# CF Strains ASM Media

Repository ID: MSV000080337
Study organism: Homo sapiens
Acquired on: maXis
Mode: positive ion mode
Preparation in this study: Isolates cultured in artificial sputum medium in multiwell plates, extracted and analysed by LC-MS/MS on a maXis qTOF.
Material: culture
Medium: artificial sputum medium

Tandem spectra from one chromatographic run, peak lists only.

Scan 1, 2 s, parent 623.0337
623.0327	88
558.0158	28
540.0068	100
477.9908	37
475.9962	27
455.9911	17
415.9721	14
413.9755	14
393.9725	18
331.9535	10

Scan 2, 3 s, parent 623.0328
623.0326	93
558.0172	36
541.0090	18
540.0073	100
477.9887	45
475.9937	23
455.9874	28
413.9760	17
393.9708	22
351.9577	15

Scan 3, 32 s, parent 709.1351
623.1078	6
623.0360	15
622.0284	100
603.0106	5
540.9869	6
540.0123	5
473.9878	8
421.1326	7
88.1124	13

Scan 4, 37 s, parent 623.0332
623.0328	98
558.0157	40
541.0092	17
540.0074	100
477.9898	47
475.9954	29
455.9866	23
415.9739	16
393.9698	26
289.9472	15

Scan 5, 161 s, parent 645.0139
645.0225	100
641.2800	54
461.1959	51
454.9207	51
422.1815	57
397.0914	52
347.1212	47
328.1838	48
227.0897	48
198.1275	48

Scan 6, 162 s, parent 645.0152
645.0138	100
641.3654	28
579.1965	32
498.2932	32
494.2414	26
401.2336	31
358.1702	30
286.1373	27
244.0442	27
185.0868	26

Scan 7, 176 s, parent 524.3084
414.1778	15
315.1760	22
314.1714	100
217.1172	74
215.1431	15
195.1111	22
183.1510	29
155.0825	15
136.0756	16
114.0892	15

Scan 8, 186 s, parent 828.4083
828.4061	37
587.2723	17
489.2040	34
488.1976	100
471.1694	12
453.1559	15
425.1667	12
341.1460	20
259.0872	13
242.1512	24

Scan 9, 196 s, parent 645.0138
564.2398	83
488.2105	74
440.1736	74
368.2361	74
358.1690	84
316.6556	100
233.1449	77
226.1225	82
201.1358	88
136.0824	78

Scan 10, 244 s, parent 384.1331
225.9349	14
223.0866	60
211.0901	16
205.1322	80
184.1488	27
183.1496	100
178.1210	26
156.1391	38
106.0712	15
79.0622	14

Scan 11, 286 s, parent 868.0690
644.0124	81
631.7266	14
608.1978	15
534.5163	14
488.8253	15
303.1936	15
269.0400	14
248.0457	42
247.0475	100
244.1313	13

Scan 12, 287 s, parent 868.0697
719.9764	11
659.1119	13
645.0192	13
644.0798	12
644.0090	56
609.8168	13
265.0559	12
248.0514	30
247.0468	100
149.9665	14

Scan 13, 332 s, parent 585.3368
585.3406	30
461.0043	15
372.2250	17
371.2180	45
325.2261	23
324.2121	33
217.1266	15
216.1220	100
159.0672	22
123.1161	28

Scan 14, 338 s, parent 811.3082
601.1978	6
558.6861	5
544.0533	6
537.1713	6
428.1392	8
427.1370	13
426.1422	30
425.2057	6
425.1362	100
107.9714	7

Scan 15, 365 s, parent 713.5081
439.1939	5
438.1973	5
437.1960	12
301.3192	5
300.3072	10
299.3058	100
282.3256	6
282.2799	29
281.2648	7
211.2019	5

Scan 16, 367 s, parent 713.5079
576.5163	7
438.1985	10
437.1948	16
331.7950	7
300.3098	30
299.3059	100
298.2797	7
284.2825	9
282.2784	24
280.2608	7

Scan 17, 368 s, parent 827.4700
653.0273	12
566.5556	11
439.1974	11
438.1965	27
437.1932	100
413.1954	12
228.9208	11
209.1069	13
193.0127	11
154.0174	11

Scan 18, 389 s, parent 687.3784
595.3315	15
413.2668	17
411.1880	10
410.1936	27
409.1915	100
353.1622	24
335.1533	37
323.1671	8
317.1425	7
282.2744	8

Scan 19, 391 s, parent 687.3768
595.3285	9
413.2638	8
410.1948	26
409.1900	100
384.8212	7
353.1644	34
336.1539	10
335.1554	13
317.1479	10
282.2807	15

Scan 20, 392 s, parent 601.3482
354.2426	10
326.0593	12
324.1623	41
323.2706	13
323.1588	100
322.2701	15
321.2565	10
321.1622	10
315.7683	11
302.2150	11

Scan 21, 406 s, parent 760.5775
559.8613	10
475.0661	10
432.2105	12
371.0411	11
352.1689	10
265.1092	10
229.1223	15
184.0732	100
129.1083	11
86.0945	13

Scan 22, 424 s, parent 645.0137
543.0341	76
384.1588	78
375.3385	100
373.1542	80
352.1357	80
343.2069	76
311.1440	76
264.2654	83
253.1142	76
139.1465	91

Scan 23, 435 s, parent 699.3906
699.3936	100
553.3278	17
503.2497	28
408.2772	28
407.2762	26
383.1736	14
315.1010	25
184.0725	81
124.9966	24
115.0872	14

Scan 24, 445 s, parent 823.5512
529.3254	20
528.3198	22
527.3177	100
526.2867	18
286.1408	11
279.2335	28
264.2683	29
227.1227	12
186.0783	13
126.0615	11

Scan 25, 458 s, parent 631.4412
631.4398	100
613.4008	9
573.3488	17
519.3585	15
518.3557	15
517.3584	8
472.3528	13
407.2451	8
405.2788	13
334.2281	10

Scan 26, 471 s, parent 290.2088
288.1951	100
188.0696	13
187.0933	10
176.0678	25
175.0629	75
163.2040	11
147.9937	10
147.0656	32
146.0580	17
105.0744	13

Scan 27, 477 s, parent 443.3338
443.3331	100
259.9848	12
220.1225	12
175.0345	13
157.0867	12
146.9945	13
133.0661	13
120.0813	13
119.0879	14
97.0663	14

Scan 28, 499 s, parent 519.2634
519.2625	100
517.4003	11
408.1761	11
353.2630	11
353.1248	14
347.1437	11
303.1556	11
227.1228	12
223.0965	14
102.0885	12

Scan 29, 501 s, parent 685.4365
685.4360	46
605.4018	6
355.2679	13
354.2715	39
353.2668	100
277.1406	6
217.1685	6
207.1339	6
164.0128	6
158.0773	6

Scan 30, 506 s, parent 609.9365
592.5957	35
505.3428	43
447.2884	46
233.1737	39
215.1422	50
186.1227	68
175.1324	100
157.1017	48
117.0914	65
115.0754	35

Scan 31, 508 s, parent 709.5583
381.2870	5
380.2878	14
379.2830	92
379.1566	5
355.2752	6
354.2698	34
353.2671	100
352.2528	5
349.2109	4
184.0736	23

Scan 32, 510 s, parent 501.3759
501.3731	100
279.1561	15
239.0548	16
231.0853	14
221.0495	22
219.1708	14
181.1167	15
175.0923	15
167.0695	14
163.1128	16

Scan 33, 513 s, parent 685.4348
685.4339	100
683.4252	11
682.4246	46
681.4222	17
354.2699	9
353.2665	14
352.2472	8
326.2056	9
325.2094	9
184.0753	9

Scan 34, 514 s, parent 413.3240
413.3219	100
375.8199	7
324.0952	8
301.1378	10
298.2505	9
267.1751	7
227.1259	7
216.1620	7
214.1779	9
153.0528	25

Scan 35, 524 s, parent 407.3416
407.3411	100
321.2243	5
298.8446	5
197.1053	5
195.0927	7
193.7951	5
182.0846	10
170.0655	5
109.1042	5
105.0711	5

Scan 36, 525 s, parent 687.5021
687.5022	100
685.4357	33
630.4055	4
629.4164	4
574.4238	5
551.5361	6
550.4893	4
549.4864	6
184.0742	9
125.0058	3

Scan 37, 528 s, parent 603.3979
603.3978	100
543.3742	40
521.3930	32
491.2860	15
418.2943	18
409.2785	20
362.2030	16
361.2152	14
325.2129	25
263.1659	15

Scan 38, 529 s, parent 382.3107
382.3095	100
324.3396	10
264.2693	17
184.0720	16
174.1336	11
172.0774	20
159.0689	10
158.1949	12
155.0429	10
86.1004	10

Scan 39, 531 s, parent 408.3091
404.3736	55
353.1993	43
307.1279	46
250.1785	79
202.1010	42
197.1049	48
184.0751	43
182.0845	100
162.9453	53
94.0303	60

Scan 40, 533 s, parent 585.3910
528.3266	21
525.3594	27
422.2541	23
421.2588	100
397.3746	22
335.1974	24
317.1812	21
280.1565	24
261.1655	24
218.1201	20

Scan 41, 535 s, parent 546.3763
546.3753	100
544.3818	9
543.3735	12
489.3089	10
438.2380	10
435.2541	12
434.2505	33
322.1262	10
225.0771	9
207.0642	11

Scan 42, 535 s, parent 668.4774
665.4520	30
379.2247	28
361.2101	56
282.2767	31
264.2649	38
244.1631	41
233.1717	31
186.1237	100
157.1028	34
117.0885	36

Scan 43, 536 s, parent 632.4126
632.4141	100
630.4148	12
629.4259	10
629.4183	10
573.3972	10
572.3903	23
521.2855	11
460.2666	23
308.1443	9
234.1491	9

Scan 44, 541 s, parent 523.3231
523.3258	100
521.3054	29
411.1932	25
381.3386	19
264.1219	19
220.1016	22
218.1214	19
216.1003	26
190.1227	20
184.8921	30

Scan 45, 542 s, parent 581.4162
421.2543	44
369.3553	71
368.3525	100
326.2129	36
325.2144	37
317.1848	44
311.2966	67
264.2703	43
223.1435	60
184.0765	35

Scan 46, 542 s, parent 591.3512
591.3516	100
532.3307	25
531.3254	45
325.2448	34
299.1470	30
281.1379	55
263.1296	36
253.1436	22
235.1346	49
175.1107	28

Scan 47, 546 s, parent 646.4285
646.4272	69
644.5870	33
644.4116	29
337.1239	15
325.1272	17
284.2973	17
282.2775	21
267.1263	15
265.2706	19
264.2682	100

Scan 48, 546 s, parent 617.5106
615.5798	79
558.0171	54
540.0060	100
477.9881	58
447.2572	47
446.2514	62
311.1406	45
269.1505	59
264.2710	45
239.0918	47

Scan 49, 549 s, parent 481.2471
481.2469	100
479.4001	11
479.3335	15
478.3187	19
441.2956	14
425.1855	21
243.1663	13
236.1043	12
214.1210	12
213.0374	11

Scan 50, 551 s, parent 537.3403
537.3412	100
535.3218	16
477.3100	16
284.2902	17
282.2730	26
256.2630	13
236.1282	28
213.0739	19
167.0725	17
107.0850	14

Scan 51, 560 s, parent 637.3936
637.3972	100
635.3721	33
577.3788	19
576.3877	18
523.2523	15
465.2440	15
463.2260	23
212.0992	21
211.0983	97
193.0837	18

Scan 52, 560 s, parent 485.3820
485.3792	100
467.0115	16
409.8886	15
362.2828	16
357.3132	15
228.2325	15
181.0954	16
146.1040	18
124.0741	17
102.0905	14

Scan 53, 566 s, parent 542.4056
482.3806	22
370.2608	36
258.1350	23
256.2619	19
241.1093	18
240.1212	31
185.0809	53
183.0649	100
166.1249	21
139.0760	26

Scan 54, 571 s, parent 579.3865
579.3873	100
577.3674	57
537.3025	13
467.2590	34
466.2462	11
465.2435	27
356.0670	10
326.1670	11
217.1598	13
194.1938	11

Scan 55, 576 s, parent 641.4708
477.3174	20
322.1612	9
320.1481	10
283.1155	8
281.1581	15
280.1542	100
262.1447	34
241.1040	11
234.1497	45
207.1403	11

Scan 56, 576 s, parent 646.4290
646.4288	100
644.4141	9
587.4121	7
586.4084	15
534.3065	21
475.2849	6
474.2814	9
280.1535	15
264.2666	7
234.1483	15

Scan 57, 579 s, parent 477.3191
477.3216	100
456.7035	7
439.3139	8
366.1940	14
365.1934	23
311.3000	8
293.1710	8
183.1208	7
154.0611	10
153.0553	31

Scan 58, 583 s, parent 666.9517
665.4473	30
665.4233	37
664.4420	35
630.6141	48
607.3934	30
336.1430	35
264.2657	100
203.1291	35
117.0890	43
87.0424	30

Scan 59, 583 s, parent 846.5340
846.5343	100
844.5197	30
843.5424	33
807.9976	17
803.7324	17
786.5114	23
784.5062	16
589.5032	21
284.0129	19
184.0743	36

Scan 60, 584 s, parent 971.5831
971.5868	100
939.5901	36
938.5756	14
937.5585	13
733.4380	17
677.3707	14
640.4247	12
261.1764	23
260.1754	21
259.1684	61

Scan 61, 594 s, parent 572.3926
572.3907	100
512.3690	30
461.2964	29
460.2681	24
400.2493	25
266.1326	29
248.1264	30
247.1058	23
239.0583	22
177.0883	33

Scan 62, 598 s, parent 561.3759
561.3755	100
559.4391	21
559.3819	51
558.4430	24
499.3733	20
419.2323	16
364.1742	21
363.1727	43
238.1137	19
237.1116	46

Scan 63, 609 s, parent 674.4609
674.4580	100
672.4390	18
477.3218	20
421.2613	36
418.2981	16
391.2820	28
365.2019	16
335.2208	42
294.1313	66
239.0940	20

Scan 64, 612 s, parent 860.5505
860.5483	100
858.5287	18
856.6331	9
856.5726	8
803.4957	11
801.5334	10
779.5602	8
689.3958	9
360.1807	9
200.1305	8

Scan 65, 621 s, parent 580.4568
539.3221	25
498.2864	37
497.2787	41
264.1239	100
262.1075	24
236.1296	34
220.0968	29
192.1397	51
163.1117	25
150.0907	21

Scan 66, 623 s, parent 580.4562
539.3227	20
499.2846	17
498.2791	43
497.2761	100
441.2153	16
363.1732	26
264.1237	32
192.1383	23
190.1204	36
163.1095	22

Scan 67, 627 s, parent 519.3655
519.3672	100
517.3854	16
463.2932	9
408.2426	15
407.2415	50
364.1761	18
363.1709	20
307.1065	10
295.1147	10
269.0531	9

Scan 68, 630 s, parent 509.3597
509.3611	100
492.4838	11
398.2314	11
397.2312	15
256.2664	11
233.2264	12
174.1491	13
153.0517	11
109.1062	12
96.0933	12

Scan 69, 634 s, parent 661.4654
661.4652	100
659.4451	21
604.4411	15
552.3495	17
489.3523	19
467.3735	20
292.3034	14
265.2677	21
264.2695	22
87.0455	17

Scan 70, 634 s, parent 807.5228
807.5263	100
805.5070	23
748.5112	12
739.5722	11
705.5227	17
662.4174	12
380.1692	12
332.1751	13
247.0969	16
184.0722	37

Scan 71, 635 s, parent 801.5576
801.5618	74
697.1443	27
441.2484	40
348.1589	28
311.1136	100
287.1772	27
258.1449	26
236.1225	30
207.1395	30
184.0792	38

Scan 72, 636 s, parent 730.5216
730.5195	39
728.5018	19
618.3940	16
591.5240	12
590.5234	26
589.5190	27
379.2174	11
309.2949	12
226.0962	11
184.0728	100

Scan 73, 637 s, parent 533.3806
533.3823	31
379.2957	11
363.1785	8
299.3127	12
282.3256	9
282.2783	100
276.1649	9
254.2472	8
251.1599	9
107.0870	15

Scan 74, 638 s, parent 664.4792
664.4785	100
661.4664	26
552.3531	28
551.3260	20
495.2636	22
440.2285	41
380.2117	20
283.2795	21
282.2763	20
264.2690	78

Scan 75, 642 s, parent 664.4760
664.4752	100
662.4839	37
554.3553	16
553.3510	27
552.3495	46
510.3374	13
492.3315	21
438.2356	12
264.2685	69
262.1481	13

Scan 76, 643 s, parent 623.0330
623.0338	100
558.0131	40
541.0138	33
540.0059	81
477.9898	17
475.9913	21
415.9799	17
413.9807	21
264.2719	19
121.1005	15

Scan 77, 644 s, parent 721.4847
721.4858	100
719.4631	77
661.4639	27
580.5194	19
578.5262	84
577.5198	80
542.4866	26
339.2829	20
200.1246	21
184.0735	44

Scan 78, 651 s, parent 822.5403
822.5389	100
820.5414	32
819.5749	28
819.5198	54
818.5570	20
762.5201	21
761.5178	17
739.5427	19
283.1184	45
200.1191	17

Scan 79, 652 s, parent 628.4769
297.1327	74
264.2661	27
241.0707	100
239.0552	56
223.0606	33
221.0463	37
196.0707	23
195.0654	39
179.0719	27
169.0494	22

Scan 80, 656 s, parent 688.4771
688.4767	100
685.4357	16
619.5330	14
576.3455	23
553.3796	14
550.4828	20
549.4824	28
313.1805	24
297.2763	14
97.1016	14

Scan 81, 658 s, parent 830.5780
830.5781	100
828.5541	32
770.5696	10
768.5427	15
360.2125	10
334.1654	25
203.1267	24
185.0772	10
131.0309	10
101.0628	12

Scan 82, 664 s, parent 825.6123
823.5781	20
477.3195	21
464.3000	20
353.1805	19
352.1740	67
335.1740	17
334.1653	100
332.1480	19
316.1528	36
288.1590	19

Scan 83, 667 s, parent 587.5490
587.5494	100
545.4834	10
433.3777	11
367.3408	11
333.1403	11
264.2721	11
177.0816	10
163.1487	11
137.1281	12
87.0494	12

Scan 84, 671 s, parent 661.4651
661.4658	100
549.3307	10
494.2597	9
377.2009	11
352.2551	11
295.1876	11
264.2714	13
249.1827	10
243.0921	10
139.0785	10

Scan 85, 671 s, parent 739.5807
600.4976	15
577.5059	19
309.1527	26
308.1508	100
306.1339	22
280.1585	18
269.0959	18
262.1448	16
164.0098	32
120.9653	33

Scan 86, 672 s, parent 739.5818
630.3980	17
615.4965	22
599.4984	27
326.1571	21
309.1540	26
308.1490	100
306.1349	24
290.1366	22
262.1382	17
164.0088	24

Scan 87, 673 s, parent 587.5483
587.5485	100
584.5698	9
520.3960	13
344.2164	11
229.1494	8
209.0810	9
201.1638	10
133.0798	9
131.1628	9
89.0596	9

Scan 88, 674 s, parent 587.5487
587.5471	100
585.4711	18
584.6139	19
547.3594	14
463.2602	15
423.2647	13
231.1941	14
200.1220	13
186.1214	15
171.1144	13

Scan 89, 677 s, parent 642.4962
392.2822	12
325.2008	21
277.1774	15
264.2736	28
222.1063	13
213.0745	64
211.0615	100
202.1296	13
195.0593	15
193.0491	33

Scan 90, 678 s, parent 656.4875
656.4874	100
589.4869	21
544.3568	31
373.2410	21
282.1403	17
253.1459	19
226.0749	19
225.0749	46
208.1326	17
146.0009	17

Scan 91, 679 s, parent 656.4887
656.4834	100
544.3604	35
373.2374	18
337.2777	17
317.2061	18
282.1276	27
264.1221	23
255.1262	16
225.0755	40
179.0699	22

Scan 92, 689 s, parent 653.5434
546.3733	20
282.1361	13
266.1240	11
265.1250	14
264.1246	100
236.1245	10
225.0772	26
207.0697	11
192.1380	28
190.1217	16

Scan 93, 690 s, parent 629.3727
629.3682	100
605.5435	5
519.9562	6
497.2867	7
317.2104	14
313.2744	5
262.2525	5
147.0643	5
138.0909	6
123.0422	6

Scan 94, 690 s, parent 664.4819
664.4835	86
662.4750	76
661.4655	100
647.6334	14
607.3878	12
552.3374	12
551.3285	12
507.3912	12
304.2293	12
203.1281	17

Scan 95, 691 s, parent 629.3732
629.3719	100
627.4373	4
626.6508	4
618.4424	4
497.2617	5
441.2189	5
388.3584	3
373.2347	4
226.9521	5
101.0628	4

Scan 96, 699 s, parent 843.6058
843.5982	100
841.5591	23
565.2410	19
564.2322	25
563.2279	46
403.3071	17
341.1989	18
292.3104	19
255.1580	21
115.0786	18

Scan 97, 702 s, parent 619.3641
619.3670	69
558.0190	78
540.0081	100
477.9877	69
475.9975	24
413.9749	33
264.2664	58
262.2621	24
219.1746	33
163.1153	23

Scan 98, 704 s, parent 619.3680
619.3687	52
616.5790	23
558.0172	26
540.0032	100
477.9868	27
354.9363	33
264.2706	40
236.2392	32
220.1790	22
219.1733	28

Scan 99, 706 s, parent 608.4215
608.4221	100
359.1989	3
355.0667	2
351.3495	2
297.9730	2
283.2702	4
251.1606	3
231.1946	2
139.0365	2
109.1065	4

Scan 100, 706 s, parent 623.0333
623.0363	100
620.3660	27
558.0188	44
540.0042	97
477.9879	58
415.9756	23
393.9739	22
371.9673	20
331.9513	26
264.2760	19

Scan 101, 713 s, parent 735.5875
735.5879	38
651.5286	22
522.3921	27
521.3941	31
409.2689	27
392.2621	29
391.2578	100
288.1947	27
279.1322	23
184.0759	36

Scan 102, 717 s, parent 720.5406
720.5427	100
718.0795	22
578.5293	29
577.5182	74
498.2815	26
438.2784	18
419.2670	20
229.1377	24
203.1256	21
171.1718	16

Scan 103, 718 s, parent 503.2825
503.2842	100
501.3394	11
500.4798	11
457.2766	27
399.2327	13
343.2440	13
343.1482	11
200.0689	15
186.1298	12
151.0959	13

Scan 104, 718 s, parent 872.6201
872.6205	100
870.6086	44
449.2028	15
363.1955	14
261.1722	18
258.1612	14
229.1435	16
203.1266	23
158.9709	17
87.0454	15

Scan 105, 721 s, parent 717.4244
609.4238	23
608.4192	29
578.5181	37
577.5172	66
575.5030	26
499.2802	38
498.2806	36
497.2786	100
228.1514	21
184.0739	21

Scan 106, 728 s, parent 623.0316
623.0328	100
621.1146	18
620.3627	31
558.0158	38
540.0666	21
540.0098	59
477.9892	21
415.9728	25
311.2981	18
264.2652	26

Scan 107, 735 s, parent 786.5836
786.5832	100
784.5665	35
627.5612	21
455.2174	22
305.0966	18
229.1523	19
184.0968	23
184.0738	31
173.0178	20
146.9844	22

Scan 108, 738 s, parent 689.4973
689.4944	100
687.4445	9
579.3877	12
578.3802	10
577.3687	26
551.4987	12
465.2446	10
241.0712	15
223.0579	13
169.0898	10

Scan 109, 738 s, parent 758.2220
415.0363	62
360.0318	27
359.0273	87
355.0701	37
299.0626	100
239.0954	33
184.0742	72
167.0527	30
149.0453	38
147.0663	30

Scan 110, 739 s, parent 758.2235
415.0367	41
359.0322	40
356.0707	38
355.0745	58
300.0596	33
299.0613	100
281.0509	39
225.0395	36
221.0856	35
184.0728	36

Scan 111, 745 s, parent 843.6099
843.6060	100
773.8942	17
625.5326	15
514.3833	16
371.2524	15
353.2373	17
175.1321	15
157.1218	17
100.0861	14
87.0475	17

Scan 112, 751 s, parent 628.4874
626.0184	12
562.5129	21
561.5049	52
560.5005	100
558.0845	11
275.2078	11
242.2773	12
240.2302	11
227.0357	11
195.1033	12

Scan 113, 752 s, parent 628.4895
561.5057	28
560.5018	100
559.5803	7
351.3061	8
316.2246	8
265.1926	14
264.2624	7
139.1162	8
115.0838	9
90.9763	7

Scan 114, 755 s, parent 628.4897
563.5168	5
562.5123	17
561.9476	6
561.5052	45
560.5886	6
560.5027	100
306.3067	5
237.2269	5
191.0351	5
115.0911	5

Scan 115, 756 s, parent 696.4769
562.5022	34
561.5076	50
560.5025	100
559.4202	12
456.3600	14
422.3376	15
396.3186	12
371.0723	14
262.2658	14
87.0456	15

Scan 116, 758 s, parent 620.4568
618.5953	30
617.5095	27
561.5063	66
560.5087	100
558.0198	30
540.0066	68
477.9845	53
476.0012	23
414.9883	28
352.9462	21

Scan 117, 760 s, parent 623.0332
623.0312	100
619.3624	30
561.5029	22
540.0109	73
477.9931	32
393.9698	27
391.9800	30
351.0030	31
329.9552	24
50.9882	23

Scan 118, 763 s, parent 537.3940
537.3945	37
520.5120	3
311.2969	3
283.2789	7
282.2803	20
265.2724	17
264.2685	100
256.2629	5
253.2736	3
252.2703	8
